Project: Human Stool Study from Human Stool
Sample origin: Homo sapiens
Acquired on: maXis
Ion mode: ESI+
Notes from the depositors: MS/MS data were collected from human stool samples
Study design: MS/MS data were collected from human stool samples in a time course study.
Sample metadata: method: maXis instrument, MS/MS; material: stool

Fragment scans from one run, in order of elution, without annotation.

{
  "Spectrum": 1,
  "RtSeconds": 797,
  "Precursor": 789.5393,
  "mz": [789.540, 415.267, 397.260, 787.547, 357.270, 358.266, 359.268, 416.268, 339.286, 433.273, 358.343, 672.443, 381.189, 400.117],
  "h": [999, 63, 56, 46, 41, 36, 29, 24, 20, 19, 18, 18, 18, 17]
}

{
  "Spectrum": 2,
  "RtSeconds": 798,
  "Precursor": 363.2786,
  "mz": [179.136, 363.276, 123.076, 289.248, 109.062, 308.218, 307.222, 119.082, 180.143, 147.115, 108.086, 188.112, 109.895, 151.073],
  "h": [999, 654, 530, 436, 409, 383, 319, 312, 308, 297, 274, 274, 270, 267]
}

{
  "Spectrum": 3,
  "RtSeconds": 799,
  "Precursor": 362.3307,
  "mz": [362.330, 179.135, 123.077, 109.062, 180.141, 159.119, 306.271, 161.085, 333.185, 360.211, 319.218, 305.166, 131.085, 167.132],
  "h": [999, 271, 207, 89, 86, 81, 77, 75, 75, 75, 73, 71, 69, 68]
}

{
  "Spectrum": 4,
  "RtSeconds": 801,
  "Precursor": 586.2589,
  "mz": [299.130, 301.145, 300.132, 286.122, 160.083, 288.136, 223.138, 197.125, 249.157, 299.184, 181.119, 302.149, 144.086, 173.127],
  "h": [999, 407, 353, 212, 157, 94, 90, 79, 78, 72, 70, 70, 67, 67]
}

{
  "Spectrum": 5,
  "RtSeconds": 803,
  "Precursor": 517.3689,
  "mz": [517.375, 356.322, 370.337, 357.315, 515.416, 136.108, 293.172, 358.324, 107.088, 123.099, 346.034, 515.386, 156.071, 420.142],
  "h": [999, 223, 194, 160, 148, 144, 140, 113, 112, 110, 105, 105, 104, 102]
}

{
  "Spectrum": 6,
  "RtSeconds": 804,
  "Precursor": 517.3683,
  "mz": [517.365, 356.314, 371.343, 515.412, 301.123, 123.112, 264.256, 161.117, 190.894, 375.286, 440.355, 515.349, 249.031, 151.055],
  "h": [999, 298, 250, 246, 144, 142, 125, 123, 123, 123, 119, 119, 115, 114]
}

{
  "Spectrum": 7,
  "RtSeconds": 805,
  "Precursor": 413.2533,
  "mz": [413.254, 301.132, 189.007, 302.136, 171.037, 111.019, 135.111, 348.278, 121.063, 165.159, 411.319, 97.074, 234.050, 219.982],
  "h": [999, 621, 533, 192, 148, 146, 141, 139, 135, 135, 133, 128, 128, 126]
}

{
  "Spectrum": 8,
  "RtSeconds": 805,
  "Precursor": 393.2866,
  "mz": [149.019, 393.288, 150.023, 167.029, 179.028, 391.186, 185.005, 171.993, 189.089, 84.926, 121.030, 138.059, 263.940],
  "h": [999, 115, 105, 58, 58, 55, 51, 44, 43, 31, 31, 31, 30]
}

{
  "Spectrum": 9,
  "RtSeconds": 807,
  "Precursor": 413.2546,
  "mz": [413.250, 301.131, 170.999, 189.008, 191.101, 157.129, 151.077, 217.076, 241.115, 133.099, 311.115, 349.318, 410.293, 214.250],
  "h": [999, 776, 303, 227, 167, 156, 149, 122, 122, 121, 119, 119, 119, 117]
}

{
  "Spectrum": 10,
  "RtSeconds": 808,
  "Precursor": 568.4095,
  "mz": [145.097, 133.099, 159.111, 119.082, 157.097, 209.125, 175.142, 147.112, 211.143, 185.127, 173.127, 338.247, 263.168, 121.098],
  "h": [999, 910, 790, 775, 762, 727, 705, 684, 655, 538, 535, 527, 478, 473]
}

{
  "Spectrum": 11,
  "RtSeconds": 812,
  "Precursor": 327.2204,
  "mz": [327.220, 210.880, 115.961, 238.871, 325.322, 256.259, 119.077, 176.137, 230.856, 291.123, 202.861, 256.887, 124.088, 204.865],
  "h": [999, 175, 130, 130, 123, 105, 103, 103, 98, 91, 89, 89, 87, 85]
}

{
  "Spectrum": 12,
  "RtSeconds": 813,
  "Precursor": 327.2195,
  "mz": [327.221, 215.885, 230.885, 325.211, 165.107, 256.255, 284.283, 212.873, 176.107, 211.871, 158.958, 200.195, 269.234, 146.102],
  "h": [999, 219, 198, 159, 135, 114, 108, 105, 97, 97, 95, 95, 90, 86]
}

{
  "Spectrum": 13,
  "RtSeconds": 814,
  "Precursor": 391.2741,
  "mz": [149.019, 167.033, 121.029, 172.998, 199.026, 389.333, 179.141, 173.040, 174.983, 154.054, 151.021, 285.171, 328.081, 116.989],
  "h": [999, 115, 108, 95, 93, 92, 90, 89, 85, 84, 83, 80, 80, 79]
}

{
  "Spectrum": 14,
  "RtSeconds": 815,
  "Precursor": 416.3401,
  "mz": [416.339, 194.112, 138.053, 151.069, 370.332, 191.102, 95.088, 177.085, 371.332, 314.271, 195.116, 94.063, 182.107, 137.921],
  "h": [999, 998, 557, 490, 266, 238, 209, 185, 183, 170, 161, 136, 136, 131]
}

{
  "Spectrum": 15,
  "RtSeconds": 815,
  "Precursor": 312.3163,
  "mz": [312.314, 145.102, 310.307, 144.131, 159.108, 143.078, 161.092, 209.140, 203.102, 116.107, 139.107, 139.981, 185.133, 192.949],
  "h": [999, 123, 121, 116, 113, 99, 99, 99, 97, 94, 92, 91, 91, 86]
}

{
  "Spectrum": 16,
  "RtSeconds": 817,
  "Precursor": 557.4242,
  "mz": [557.424, 555.380, 250.993, 480.245, 522.893, 536.561, 255.077, 101.072, 215.976, 161.095, 493.409, 119.084, 208.124, 484.232],
  "h": [999, 92, 77, 68, 68, 65, 63, 61, 59, 57, 57, 56, 56, 55]
}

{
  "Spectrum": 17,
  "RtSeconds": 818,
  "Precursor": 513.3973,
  "mz": [513.397, 256.254, 167.078, 283.257, 179.095, 202.064, 172.988, 109.101, 207.030, 283.297, 313.201, 451.780, 122.107, 150.120],
  "h": [999, 60, 45, 44, 43, 41, 40, 40, 40, 39, 39, 39, 38, 38]
}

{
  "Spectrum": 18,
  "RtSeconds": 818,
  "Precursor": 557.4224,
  "mz": [557.422, 555.374, 284.292, 287.036, 167.076, 174.135, 371.225, 231.092, 477.185, 101.066, 165.124, 246.092, 421.276, 165.091],
  "h": [999, 141, 77, 62, 60, 58, 55, 53, 52, 51, 50, 50, 50, 45]
}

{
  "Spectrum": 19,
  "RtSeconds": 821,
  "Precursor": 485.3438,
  "mz": [485.344, 483.364, 208.093, 137.056, 189.798, 237.095, 189.100, 354.239, 57.937, 294.872, 177.085, 251.090, 253.123, 121.120],
  "h": [999, 166, 164, 153, 125, 123, 122, 118, 117, 112, 108, 107, 105, 100]
}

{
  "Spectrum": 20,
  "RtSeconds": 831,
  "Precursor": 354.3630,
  "mz": [354.364, 284.285, 285.291, 275.896, 311.237, 352.349, 275.196, 144.133, 292.145, 103.072, 284.329, 211.071, 291.099, 141.119],
  "h": [999, 568, 143, 63, 56, 54, 48, 48, 48, 46, 46, 45, 45, 45]
}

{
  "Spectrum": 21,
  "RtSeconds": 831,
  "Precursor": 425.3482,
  "mz": [425.346, 165.085, 205.116, 166.089, 203.099, 206.119, 123.116, 149.126, 165.017, 109.101, 119.082, 135.115, 170.992, 137.091],
  "h": [999, 659, 352, 239, 196, 183, 175, 148, 143, 142, 136, 132, 127, 124]
}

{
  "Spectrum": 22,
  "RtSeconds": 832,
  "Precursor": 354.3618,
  "mz": [354.363, 284.287, 121.044, 284.320, 243.141, 158.177, 224.224, 270.266, 304.104, 116.105, 144.136, 339.330, 241.020, 257.145],
  "h": [999, 634, 90, 88, 77, 76, 70, 67, 67, 65, 64, 64, 63, 63]
}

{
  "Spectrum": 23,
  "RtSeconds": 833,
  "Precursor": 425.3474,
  "mz": [425.346, 165.086, 189.088, 135.115, 121.101, 109.097, 107.085, 159.076, 126.966, 201.118, 203.104, 422.240, 205.116, 137.161],
  "h": [999, 615, 255, 198, 184, 171, 155, 144, 137, 131, 125, 122, 120, 117]
}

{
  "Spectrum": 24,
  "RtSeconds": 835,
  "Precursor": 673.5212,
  "mz": [355.252, 309.248, 356.256, 247.231, 357.272, 245.140, 107.084, 215.175, 213.155, 199.145, 373.256, 145.097, 247.163, 337.242],
  "h": [999, 338, 258, 193, 187, 182, 176, 166, 147, 120, 120, 115, 114, 113]
}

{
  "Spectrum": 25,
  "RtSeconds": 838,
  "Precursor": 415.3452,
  "mz": [151.072, 177.086, 205.117, 135.079, 191.101, 165.088, 149.090, 187.107, 159.074, 123.076, 190.092, 413.278, 413.320, 192.121],
  "h": [999, 529, 427, 338, 302, 216, 196, 186, 163, 147, 132, 130, 125, 106]
}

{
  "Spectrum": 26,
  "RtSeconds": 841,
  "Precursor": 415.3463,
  "mz": [151.073, 177.084, 163.106, 191.104, 178.090, 149.089, 247.207, 129.025, 205.121, 83.986, 298.321, 306.349, 151.104, 148.952],
  "h": [999, 559, 230, 206, 192, 152, 138, 135, 127, 120, 119, 117, 116, 112]
}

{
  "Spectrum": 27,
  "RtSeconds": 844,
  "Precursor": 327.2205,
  "mz": [327.219, 261.889, 215.885, 228.887, 245.867, 233.890, 230.867, 235.880, 220.877, 243.884, 264.879, 116.111, 165.132, 126.050],
  "h": [999, 284, 226, 222, 218, 184, 182, 180, 172, 172, 160, 156, 150, 148]
}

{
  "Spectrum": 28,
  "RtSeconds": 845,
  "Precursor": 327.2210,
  "mz": [327.221, 215.882, 325.209, 217.877, 235.886, 233.895, 212.876, 119.084, 263.885, 240.872, 234.888, 201.130, 231.138, 272.956],
  "h": [999, 231, 231, 193, 187, 177, 171, 165, 153, 147, 139, 133, 129, 129]
}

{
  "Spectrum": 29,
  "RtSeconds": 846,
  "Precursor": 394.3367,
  "mz": [394.337, 134.093, 322.244, 323.255, 135.096, 324.252, 392.336, 281.209, 303.225, 265.254, 323.805, 132.077, 321.744, 311.811],
  "h": [999, 154, 63, 43, 28, 20, 11, 9, 8, 8, 8, 7, 7, 7]
}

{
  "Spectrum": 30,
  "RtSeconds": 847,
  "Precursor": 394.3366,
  "mz": [394.336, 134.094, 323.251, 322.243, 135.096, 324.255, 252.167, 251.162, 281.203, 282.215],
  "h": [999, 199, 54, 53, 26, 16, 7, 7, 7, 7]
}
